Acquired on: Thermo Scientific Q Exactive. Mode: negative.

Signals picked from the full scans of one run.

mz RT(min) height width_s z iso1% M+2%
521.983 11.07 3.1e4 35 - - -
140.964 11.08 1.8e5 13 - - -
535.084 11.08 1.1e5 10 2 34 -
156.999 11.09 8.3e4 6 - - -
136.863 11.10 2.8e4 7 - - -
83.001 11.13 3.9e4 14 - - -
97.000 11.16 7.5e4 8 - - -
141.071 11.19 1.8e5 5 - - -
156.999 11.19 8.4e4 8 - - -
155.064 11.19 2.8e4 18 - - -
115.004 11.21 3.6e4 27 - - -
83.001 11.22 3.3e4 11 - - -
105.955 11.22 3.2e4 4 - - -
141.071 11.24 1.8e5 12 - - -
97.000 11.25 7.3e4 10 - - -
83.049 11.25 4.3e4 28 - - -
146.102 11.27 1.2e5 35 - - -
105.955 11.27 3.6e4 8 - - -
156.999 11.29 7.8e4 4 - - -
96.939 11.30 6.0e4 7 - - -
140.963 11.37 1.8e5 3 - - -
96.939 11.37 6.9e4 7 - - -
83.001 11.37 4.3e4 10 - - -
154.940 11.37 2.9e4 34 - - -
156.999 11.40 8.0e4 6 - - -
105.955 11.41 3.5e4 6 - - -
265.057 11.41 2.9e4 37 - - -
227.101 11.42 6.8e4 41 - - -
181.947 11.44 3.0e4 175 - - -
136.863 11.46 3.1e4 6 - - -
141.071 11.48 1.8e5 6 - - -
105.955 11.50 3.7e4 20 - - -
156.999 11.52 8.5e4 8 - - -
273.134 11.52 3.3e4 182 - - -
140.964 11.54 1.7e5 6 - - -
179.038 11.55 2.1e5 15 - - -
141.071 11.64 1.5e5 6 - - -
97.001 11.64 5.1e4 12 - - -
98.974 11.64 4.0e4 3 - - -
140.964 11.67 1.7e5 7 - - -
136.863 11.68 3.3e4 11 - - -
98.974 11.68 2.9e4 3 - - -
179.038 11.71 2.1e5 22 - - -
141.070 11.72 1.7e5 10 - - -
156.999 11.72 9.3e4 6 - - -
217.108 11.77 3.3e4 140 - - -
156.999 11.78 8.2e4 3 - - -
98.974 11.81 3.5e4 11 - - -
136.863 11.85 3.0e4 8 - - -
96.939 11.88 5.3e4 14 - - -
156.998 11.92 8.1e4 4 - - -
105.955 11.94 3.5e4 39 - - -
121.072 11.94 3.0e4 58 - - -
83.001 11.97 4.2e4 27 - - -
180.924 11.98 4.6e4 177 - - -
98.974 11.98 3.1e4 6 - - -
156.999 12.00 8.6e4 14 - - -
136.863 12.00 2.9e4 19 - - -
97.000 12.03 4.9e4 20 - - -
141.071 12.04 1.7e5 4 - - -
83.049 12.08 4.2e4 27 - - -
141.071 12.14 1.6e5 6 - - -
98.974 12.14 2.8e4 6 - - -
140.964 12.16 1.5e5 5 - - -
83.001 12.16 3.6e4 10 - - -
154.940 12.20 2.9e4 69 - - -
179.038 12.22 2.0e5 15 - - -
136.863 12.24 2.9e4 6 - - -
98.974 12.26 3.1e4 8 - - -
156.999 12.32 8.1e4 12 - - -
140.963 12.34 1.8e5 12 - - -
83.001 12.34 4.6e4 37 - - -
141.071 12.36 1.5e5 4 - - -
277.129 12.36 5.5e4 197 - - -
146.966 12.37 3.0e5 130 - - -
289.129 12.37 3.4e4 54 - - -
156.998 12.39 8.1e4 2 - - -
187.061 12.41 4.9e4 276 - - -
217.108 12.44 3.5e4 33 - - -
141.070 12.45 2.0e5 21 - - -
156.999 12.47 7.8e4 8 - - -
179.038 12.51 2.1e5 40 - - -
143.916 12.51 1.2e5 56 - - -
96.939 12.52 5.8e4 30 - - -
391.021 12.55 8.4e4 2 - - -
156.998 12.56 8.3e4 3 - - -
105.955 12.56 3.9e4 11 - - -
231.087 12.57 5.2e4 215 - - -
83.050 12.57 2.9e4 8 - - -
140.963 12.58 2.0e5 11 - - -
282.958 12.58 1.0e5 104 - - -
260.976 12.58 9.4e4 300 - - -
234.976 12.58 6.8e4 111 - - -
96.939 12.58 5.3e4 16 - - -
154.940 12.58 2.8e4 11 - - -
148.907 12.60 4.9e4 100 - - -
291.145 12.60 3.5e4 195 - - -
181.009 12.61 6.4e4 130 - - -
97.001 12.61 5.3e4 20 - - -
156.999 12.64 8.1e4 4 - - -
220.996 12.64 3.2e4 41 - - -
141.071 12.65 1.8e5 3 - - -
218.006 12.66 8.2e4 53 - - -
204.971 12.66 5.4e4 99 - - -
364.961 12.66 2.8e4 48 - - -
140.963 12.67 1.7e5 8 - - -
246.981 12.67 5.4e4 93 - - -
299.006 12.68 3.7e4 41 - - -
202.029 12.68 3.5e4 50 - - -
97.000 12.69 5.3e4 11 - - -
121.072 12.69 2.8e4 26 - - -
141.071 12.70 2.1e5 12 - - -
203.023 12.70 7.8e4 49 - - -
136.863 12.71 3.5e4 18 - - -
223.020 12.72 1.6e5 167 - - -
217.108 12.72 3.3e4 10 - - -
143.991 12.74 7.4e4 92 - - -
202.026 12.74 6.4e4 46 - - -
105.955 12.74 4.1e4 14 - - -
255.197 12.74 3.1e4 6 - - -
175.061 12.76 7.9e4 180 - - -
140.964 12.78 1.8e5 5 - - -
141.070 12.82 1.9e5 8 - - -
131.035 12.82 9.6e4 55 - - -
132.982 12.82 3.2e4 40 - - -
161.046 12.83 1.1e5 43 - - -
177.040 12.84 5.4e4 31 - - -
115.004 12.85 6.8e4 40 - - -
120.987 12.85 3.0e4 18 - - -
105.955 12.86 3.1e4 4 - - -
141.071 12.87 1.5e5 8 - - -
83.050 12.87 3.4e4 5 - - -
129.077 12.88 2.7e4 6 - - -
203.056 12.89 5.1e4 19 - - -
189.040 12.89 4.7e4 13 - - -
98.972 12.90 4.7e4 10 - - -
240.871 12.93 3.2e4 9 - - -
175.025 12.94 5.1e4 9 - - -
163.025 12.94 2.8e4 21 - - -
171.911 12.95 3.2e4 11 - - -
96.939 12.96 8.7e4 10 - - -
205.035 12.99 3.6e4 13 - - -
98.956 12.99 3.3e4 9 - - -
121.072 12.99 3.0e4 30 - - -
99.926 13.00 1.9e5 52 - - -
236.953 13.00 8.5e4 11 - - -
136.892 13.00 7.6e4 9 - - -
196.976 13.00 4.8e4 9 - - -
134.895 13.01 2.3e5 11 - - -
117.929 13.01 1.3e5 11 - - -
118.927 13.01 3.0e4 10 - - -
272.883 13.01 2.9e4 9 - - -
158.939 13.02 3.1e5 11 - - -
195.906 13.02 2.0e5 11 - - -
159.939 13.02 6.3e4 9 - - -
174.934 13.02 3.2e4 10 - - -
160.935 13.03 1.3e5 10 - - -
196.895 13.03 1.1e5 11 - - -
97.000 13.03 8.3e4 2 - - -
115.921 13.03 6.2e4 10 - - -
114.934 13.03 5.9e4 10 - - -
165.041 13.03 3.5e4 145 - - -
155.064 13.03 3.2e4 4 - - -
132.924 13.03 2.8e4 10 - - -
78.982 13.03 2.8e4 4 - - -
111.009 13.04 2.1e5 22 1 6 -
141.071 13.04 1.4e5 2 - - -
96.939 13.04 7.8e4 11 - - -
192.911 13.04 6.2e4 11 - - -
105.955 13.04 3.2e4 12 - - -
154.941 13.04 3.0e4 7 - - -
173.009 13.04 2.9e4 27 - - -
179.038 13.06 2.4e5 20 - - -
294.993 13.06 8.3e4 22 - - -
196.902 13.06 2.8e4 12 - - -
140.964 13.07 1.4e5 10 - - -
98.974 13.07 5.8e4 35 - - -
336.887 13.07 3.9e4 31 - - -
96.939 13.08 9.3e4 9 - - -
78.936 13.08 3.2e4 8 - - -
156.999 13.09 1.1e5 30 - - -
159.965 13.09 7.5e4 22 - - -
194.946 13.11 2.0e5 28 - - -
97.000 13.13 9.3e4 10 - - -
314.906 13.13 3.9e4 27 - - -
155.063 13.13 3.6e4 24 - - -
78.981 13.13 3.1e4 22 - - -
176.936 13.14 9.0e4 28 - - -
280.910 13.14 2.9e4 33 - - -
254.913 13.15 3.0e4 23 - - -
174.947 13.17 2.8e5 41 - - -
96.939 13.19 7.6e4 6 - - -
97.001 13.19 7.5e4 8 - - -
154.941 13.19 3.1e4 5 - - -
83.001 13.19 3.0e4 5 - - -
92.034 13.20 5.1e4 3 - - -
77.015 13.20 3.0e4 4 - - -
156.999 13.22 1.1e5 6 - - -
141.070 13.28 1.5e5 6 - - -
156.999 13.37 1.2e5 11 - - -
